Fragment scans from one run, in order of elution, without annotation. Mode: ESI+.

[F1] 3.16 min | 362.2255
strong (>30%): 89.0602 133.0868 221.1375
medium (5-30%): 87.0417 102.0671 107.0704 124.0852 134.0905 164.1056 177.1125 190.1292 199.1307 235.0766 258.0783 283.1742 340.2054
weak (<5%): 133.1355 146.0846

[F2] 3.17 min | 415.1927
strong (>30%): 381.6976 392.1888 392.6891
medium (5-30%): 163.0291 207.0565 208.0582 219.1024 231.0635 233.0678 252.0782 252.1319 269.1355 281.1502 381.1983 382.6931 394.1877 398.0002 413.2767

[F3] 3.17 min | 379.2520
strong (>30%): 89.0594 133.0847 177.1109 233.0706 321.1310
medium (5-30%): 87.0419 95.0598 144.0832 178.1156 232.1283 240.1620 249.1135 251.0810 319.1120 328.1544 328.8905 373.2107 377.1936

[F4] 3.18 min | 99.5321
strong (>30%): 79.0187 80.9935 97.0079

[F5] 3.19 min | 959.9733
strong (>30%): 445.4727 959.9635
medium (5-30%): 153.0914 286.0775 378.8136 384.2216 385.2304 457.0453 480.1333 602.9402 606.2250 668.0706 684.2039 728.1841 768.6843 824.7020 862.4554 943.6343

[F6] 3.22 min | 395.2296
strong (>30%): 89.0591 133.0882 177.1117 210.1212
medium (5-30%): 155.0970 178.1268 188.1063 196.8983 239.1511 254.1403 265.1715 283.1777 284.1784 287.1948 330.8525 340.3859 356.8833 385.2311

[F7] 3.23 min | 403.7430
strong (>30%): 89.0607 133.0862 177.1122 210.1185 233.0742 254.1381 395.2276
medium (5-30%): 134.0869 182.0504 203.1222 221.1341 298.1697 300.8641 314.8749 331.1285 337.1806 365.1501 395.7277

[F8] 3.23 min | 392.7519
strong (>30%): 89.0615 133.0851
medium (5-30%): 113.0583 166.0941 175.0892 177.1165 193.0923 199.1291 223.1494 240.1413 267.0940 283.1755 320.0000 328.9919 334.1644 347.1706 374.8929 384.2278

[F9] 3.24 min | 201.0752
strong (>30%): 201.0724
medium (5-30%): 115.9837 156.1382 181.9786 182.9914 183.1491
weak (<5%): 150.9897

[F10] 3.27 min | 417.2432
strong (>30%): 89.0596 133.0858 177.1126
medium (5-30%): 133.1152 134.0897 144.0757 155.1000 166.0905 175.0963 178.1211 188.1036 210.1201 221.1372 232.1284 239.1440 254.1398 283.1733 309.1933

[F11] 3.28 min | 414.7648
strong (>30%): 89.0599 133.0886 177.1129 221.1338 351.1258
medium (5-30%): 87.0471 89.1050 102.0712 188.1081 199.0352 233.0815 292.0821 310.0960 327.2017 328.1006 329.1316 344.8223 406.2460

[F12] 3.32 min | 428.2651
strong (>30%): 89.0832 133.1214 177.1591
medium (5-30%): 102.0937 131.1070 155.1389 199.1788 219.1858 221.1976 243.2232 265.2373 283.2484
weak (<5%): 90.0877 134.1254 164.1498 175.1429 239.2138 327.2884

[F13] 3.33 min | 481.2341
strong (>30%): 152.1008 233.1364 251.1470 307.1892 447.3529 447.8542 450.3712 458.3522 458.8434 460.3086
medium (5-30%): 129.0858 174.1185 199.1498 228.1195 240.1705 277.1797 345.9904 479.2739

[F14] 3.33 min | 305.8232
strong (>30%): 181.0982 187.2004 193.0672 194.1194 196.1330 219.1382 221.2564 225.2131 237.9635 273.1836 277.1688 280.3083 281.9654 284.0934 286.1453 287.1822 288.9797 295.1772

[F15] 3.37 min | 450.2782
strong (>30%): 89.0599 133.0861 177.1118
medium (5-30%): 124.0795 134.0885 199.1253 221.1378 222.1432 239.1489 243.1496 265.1655 283.1761 327.1998 371.2253
weak (<5%): 107.0727 131.0695 155.0999 195.1212

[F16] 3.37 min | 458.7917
strong (>30%): 89.0602 133.0860 177.1119
medium (5-30%): 131.0715 166.0927 188.1001 210.1158 221.1376 232.1346 239.1521 243.1485 254.1451 265.1638 283.1756 327.2000 391.1949 450.2751 458.7903

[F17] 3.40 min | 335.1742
strong (>30%): 335.1722
medium (5-30%): 89.0577 133.0880 152.0611 189.0418 207.0536 218.1002 233.0721 240.1119 251.0820 262.1237 277.0975 321.1236
weak (<5%): 174.0749 219.1024 249.1256 303.1147 333.0612

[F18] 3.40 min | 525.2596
strong (>30%): 491.2630 502.2536 502.7541
medium (5-30%): 189.0419 207.0565 233.0704 251.0811 277.0964 321.1275 427.2119 436.2198 458.2241 480.2351 491.7661 492.2654 494.2678 494.7715 503.2556

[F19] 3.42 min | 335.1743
strong (>30%): 333.0634
medium (5-30%): 133.0879 133.1124 189.0449 233.0703 240.1094 241.1124 283.1755 299.1638 305.9797 335.1737
weak (<5%): 139.0512 177.1102 181.0519 239.1475 251.0833 303.1090 319.9651

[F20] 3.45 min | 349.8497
strong (>30%): 349.8467
medium (5-30%): 89.0586 196.0844 207.0590 233.0699 277.0975 284.1382 321.1247
weak (<5%): 152.0619 161.0662 189.0430 218.1022 248.8022 251.0833 259.0829 262.1214 306.1530 337.1714

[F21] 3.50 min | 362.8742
strong (>30%): 89.0603 133.0875 177.1142 189.0432 207.0540 277.0982
medium (5-30%): 124.0795 161.0679 174.0736 181.0914 195.0759 196.0902 218.1015 219.1105 233.0661 251.0800 315.1506 321.1221

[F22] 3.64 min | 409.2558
strong (>30%): 89.0597 133.0859 177.1132 283.1766
medium (5-30%): 90.0644 102.0694 124.0806 134.0887 146.0916 168.1055 175.0940 210.1122 221.1378 237.1346 239.1511 265.1636 309.1951 327.2061

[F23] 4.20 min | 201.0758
strong (>30%): 201.0733
medium (5-30%): 93.0705 119.0853 145.0193 159.9497 184.9692

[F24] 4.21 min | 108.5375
strong (>30%): 79.0173 87.0035 88.0204 90.9531 95.0110

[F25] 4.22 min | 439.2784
strong (>30%): 103.0737 104.0790 117.0897 133.0899 158.0895 181.0566 189.0258 199.0946 221.1996 239.1512 254.1592 277.2175 290.1027 330.6978 368.3735 381.8983 386.8803 392.1498

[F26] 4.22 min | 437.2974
strong (>30%): 103.0737 103.0912 117.0910 281.1693
medium (5-30%): 89.0530 115.0766 133.0866 161.1207 219.0684 223.1556 239.1531 256.0994 296.0822 329.8841 346.1914 348.2154 377.8310 435.2675

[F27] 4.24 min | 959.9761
strong (>30%): 195.0648 205.0471 339.1011 613.1693 669.8895 791.1511 792.3679 830.4236 863.2840 937.1795 950.4427 959.9800
medium (5-30%): 282.1092 313.0041 807.8984 845.1373 870.6889 910.5447

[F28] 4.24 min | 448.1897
strong (>30%): 103.0740 177.1128 205.0003 235.1733 295.0961 311.0367 448.1922
medium (5-30%): 105.0578 117.0799 118.0974 133.0840 147.0995 163.1440 255.8713 289.9378 369.6636 399.3606 399.7995

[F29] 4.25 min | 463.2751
strong (>30%): 463.2743
medium (5-30%): 87.0808 89.0663 103.0793 117.0875 124.0834 147.1011 195.1193 221.1384 271.0876 283.1766 297.8629 299.0556 310.0818 440.9978 446.3403 449.1904 451.2067

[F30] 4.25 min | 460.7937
strong (>30%): 103.0771 117.0894 133.0872 147.1015 177.1121 191.1237 199.0866 221.0437 221.1368 253.1586 275.1914 295.8483 367.0197 387.6964 448.1948 448.7067 449.1887 460.7908

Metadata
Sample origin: Homo sapiens
Mass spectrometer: maXis
Sample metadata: extract: ethanol-water 1:1; material: facial skin swab; method: C18 reverse phase, ESI positive, maXis; clinical group: healthy
Project: Shiseido skin samples
